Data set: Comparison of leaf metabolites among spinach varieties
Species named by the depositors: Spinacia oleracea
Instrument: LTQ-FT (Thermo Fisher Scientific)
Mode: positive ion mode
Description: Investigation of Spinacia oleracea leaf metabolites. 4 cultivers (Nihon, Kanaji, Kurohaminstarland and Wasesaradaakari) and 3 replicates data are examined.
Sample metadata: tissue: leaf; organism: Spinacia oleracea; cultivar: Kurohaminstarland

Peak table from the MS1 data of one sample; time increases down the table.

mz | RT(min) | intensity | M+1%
168.065 | 9.04 | 4.7e3 | -
599.057 | 9.07 | 3.6e4 | -
692.074 | 9.07 | 2.3e4 | 57
381.035 | 9.07 | 9.6e3 | -
232.521 | 9.07 | 8.7e3 | -
143.117 | 9.07 | 4.6e3 | -
402.093 | 9.07 | 3.4e3 | -
500.549 | 9.10 | 2.4e4 | -
385.061 | 9.10 | 1.8e4 | -
407.030 | 9.10 | 1.1e4 | -
402.078 | 9.10 | 6.1e3 | -
423.017 | 9.13 | 2.9e4 | -
791.083 | 9.13 | 1.7e4 | -
224.185 | 9.13 | 9.1e3 | -
594.114 | 9.13 | 7.4e3 | -
407.042 | 9.13 | 5.8e3 | -
409.019 | 9.18 | 2.5e4 | -
788.087 | 9.18 | 1.1e4 | -
308.523 | 9.18 | 7.6e3 | -
249.206 | 9.21 | 1.6e4 | -
188.019 | 9.21 | 7.4e3 | -
492.059 | 9.21 | 6.0e3 | -
394.326 | 9.21 | 5.7e3 | -
404.024 | 9.21 | 4.4e3 | -
423.017 | 9.24 | 2.9e4 | -
377.041 | 9.24 | 2.9e4 | -
906.427 | 9.24 | 1.6e4 | -
193.034 | 9.24 | 1.5e4 | -
376.042 | 9.24 | 1.4e4 | -
437.972 | 9.24 | 5.9e3 | -
230.993 | 9.24 | 3.8e3 | -
105.030 | 9.27 | 4.3e3 | -
236.184 | 9.30 | 1.8e4 | -
232.521 | 9.33 | 1.3e4 | -
324.207 | 9.33 | 8.8e3 | -
294.264 | 9.36 | 1.1e4 | -
552.176 | 9.36 | 6.5e3 | -
177.534 | 9.36 | 4.4e3 | -
189.018 | 9.36 | 3.9e3 | -
423.007 | 9.41 | 5.8e3 | -
377.041 | 9.44 | 2.8e4 | -
224.185 | 9.44 | 1.1e4 | -
382.029 | 9.44 | 7.5e3 | -
392.288 | 9.44 | 5.4e3 | -
204.086 | 9.47 | 6.7e3 | -
236.184 | 9.53 | 1.5e4 | -
609.299 | 9.53 | 4.8e3 | -
188.019 | 9.56 | 7.4e3 | -
907.430 | 9.56 | 5.8e3 | -
360.150 | 9.59 | 1.3e4 | -
541.281 | 9.59 | 9.2e3 | -
609.264 | 9.59 | 8.7e3 | -
405.208 | 9.59 | 6.2e3 | -
810.433 | 9.59 | 5.9e3 | -
811.382 | 9.59 | 5.6e3 | -
607.264 | 9.59 | 5.6e3 | -
625.274 | 9.59 | 4.4e3 | -
188.017 | 9.59 | 3.1e3 | -
236.183 | 9.67 | 1.8e4 | -
379.038 | 9.70 | 1.9e4 | -
376.045 | 9.73 | 4.7e3 | -
493.116 | 9.76 | 1.0e4 | -
1495.692 | 9.81 | 2.4e4 | -
249.206 | 9.81 | 2.0e4 | -
236.184 | 9.81 | 1.6e4 | -
143.118 | 9.81 | 1.1e4 | -
188.019 | 9.81 | 1.0e4 | -
304.641 | 9.81 | 9.4e3 | -
402.087 | 9.86 | 3.0e4 | -
198.185 | 9.86 | 1.2e4 | -
249.201 | 9.86 | 3.0e3 | -
1103.700 | 9.89 | 5.6e3 | -
232.521 | 9.91 | 1.2e4 | -
193.034 | 9.91 | 1.1e4 | -
234.060 | 9.94 | 2.6e4 | -
308.021 | 9.98 | 3.7e4 | -
230.991 | 9.98 | 3.8e3 | -
230.990 | 10.01 | 4.1e4 | -
599.057 | 10.01 | 3.8e4 | -
692.074 | 10.01 | 3.4e4 | -
385.061 | 10.01 | 2.6e4 | -
193.034 | 10.01 | 2.5e4 | -
423.017 | 10.01 | 2.5e4 | -
786.141 | 10.01 | 2.5e4 | -
791.084 | 10.01 | 1.7e4 | -
1102.697 | 10.01 | 1.5e4 | -
801.307 | 10.01 | 1.3e4 | -
631.006 | 10.01 | 1.0e4 | -
308.021 | 10.04 | 3.5e4 | -
807.061 | 10.04 | 3.0e4 | 30
409.019 | 10.04 | 2.3e4 | -
438.980 | 10.04 | 1.3e4 | -
407.030 | 10.04 | 1.1e4 | -
377.041 | 10.09 | 3.1e4 | 9
391.284 | 10.15 | 1.7e4 | -
198.076 | 10.15 | 1.3e4 | -
294.264 | 10.15 | 1.2e4 | -
224.185 | 10.15 | 1.1e4 | -
322.076 | 10.15 | 5.8e3 | -
177.534 | 10.15 | 4.7e3 | -
394.322 | 10.18 | 5.8e3 | -
359.749 | 10.21 | 6.0e3 | -
609.265 | 10.27 | 9.5e3 | -
551.852 | 10.27 | 5.1e3 | -
249.206 | 10.32 | 1.6e4 | -
324.207 | 10.32 | 8.3e3 | -
171.076 | 10.32 | 8.3e3 | -
224.185 | 10.36 | 1.0e4 | -
164.074 | 10.36 | 9.6e3 | -
204.086 | 10.36 | 4.6e3 | -
189.018 | 10.39 | 3.9e3 | -
493.116 | 10.42 | 1.0e4 | -
332.134 | 10.45 | 2.4e4 | -
609.299 | 10.45 | 4.8e3 | -
610.264 | 10.48 | 4.0e3 | -
391.284 | 10.51 | 1.8e4 | -
812.415 | 10.51 | 9.7e3 | -
1120.728 | 10.51 | 6.9e3 | -
539.630 | 10.51 | 6.8e3 | -
607.263 | 10.51 | 5.5e3 | -
811.382 | 10.51 | 4.9e3 | -
236.184 | 10.56 | 1.6e4 | -
495.113 | 10.56 | 9.6e3 | -
470.356 | 10.56 | 8.4e3 | -
188.019 | 10.56 | 7.2e3 | -
611.286 | 10.59 | 1.8e4 | -
469.353 | 10.59 | 1.6e4 | -
818.411 | 10.59 | 6.4e3 | -
360.150 | 10.62 | 5.2e3 | -
324.207 | 10.66 | 8.8e3 | -
810.899 | 10.71 | 1.2e4 | -
171.076 | 10.71 | 8.5e3 | -
380.023 | 10.71 | 4.1e3 | -
307.082 | 10.77 | 3.8e4 | -
1103.698 | 10.77 | 4.7e3 | -
207.159 | 10.80 | 7.6e3 | -
377.032 | 10.83 | 3.8e3 | -
307.077 | 10.87 | 8.9e3 | -
304.637 | 10.87 | 3.7e3 | -
811.917 | 10.90 | 2.1e4 | -
308.081 | 10.90 | 1.0e4 | -
495.113 | 10.90 | 7.6e3 | -
307.585 | 10.94 | 2.2e4 | -
249.206 | 10.94 | 1.5e4 | -
811.382 | 10.94 | 6.1e3 | -
551.852 | 10.94 | 5.9e3 | -
224.185 | 10.97 | 1.5e4 | -
493.116 | 10.97 | 8.0e3 | -
391.284 | 11.00 | 1.5e4 | -
236.184 | 11.03 | 1.7e4 | -
294.263 | 11.03 | 1.1e4 | -
810.448 | 11.03 | 4.3e3 | -
609.299 | 11.03 | 3.8e3 | -
266.234 | 11.03 | 3.1e3 | -
1119.723 | 11.07 | 1.5e4 | -
810.933 | 11.07 | 6.5e3 | -
613.211 | 11.07 | 4.9e3 | -
553.260 | 11.18 | 8.0e3 | 85
279.159 | 11.18 | 5.1e3 | -
391.284 | 11.21 | 1.6e4 | -
382.029 | 11.21 | 6.4e3 | -
377.032 | 11.21 | 2.8e3 | -
198.185 | 11.25 | 1.2e4 | -
189.017 | 11.25 | 3.4e3 | -
376.042 | 11.28 | 1.1e4 | -
308.091 | 11.28 | 6.6e3 | -
249.206 | 11.31 | 1.7e4 | -
236.184 | 11.31 | 1.7e4 | -
294.264 | 11.31 | 1.2e4 | -
324.207 | 11.31 | 1.1e4 | -
381.035 | 11.31 | 8.6e3 | -
551.853 | 11.35 | 4.7e3 | -
392.287 | 11.39 | 7.1e3 | -
359.753 | 11.39 | 5.0e3 | -
818.912 | 11.39 | 4.4e3 | -
380.037 | 11.39 | 3.5e3 | -
304.643 | 11.39 | 3.4e3 | -
540.611 | 11.43 | 3.0e4 | -
405.459 | 11.43 | 3.9e3 | -
249.197 | 11.43 | 3.8e3 | -
252.216 | 11.43 | 3.3e3 | -
307.083 | 11.46 | 1.5e4 | -
541.281 | 11.46 | 9.7e3 | -
380.032 | 11.49 | 4.2e4 | -
266.232 | 11.49 | 3.8e4 | -
377.041 | 11.49 | 3.0e4 | -
195.087 | 11.49 | 7.7e3 | -
1118.720 | 11.53 | 2.2e4 | -
810.397 | 11.53 | 1.3e4 | -
810.932 | 11.53 | 7.5e3 | -
207.159 | 11.53 | 7.0e3 | -
382.029 | 11.53 | 6.0e3 | -
143.118 | 11.56 | 5.3e3 | -
614.204 | 11.56 | 4.0e3 | -
539.616 | 11.61 | 6.0e3 | -
1140.652 | 11.61 | 5.4e3 | -
469.353 | 11.64 | 1.9e4 | -
324.207 | 11.64 | 8.8e3 | -
195.087 | 11.64 | 7.1e3 | -
405.208 | 11.64 | 6.1e3 | -
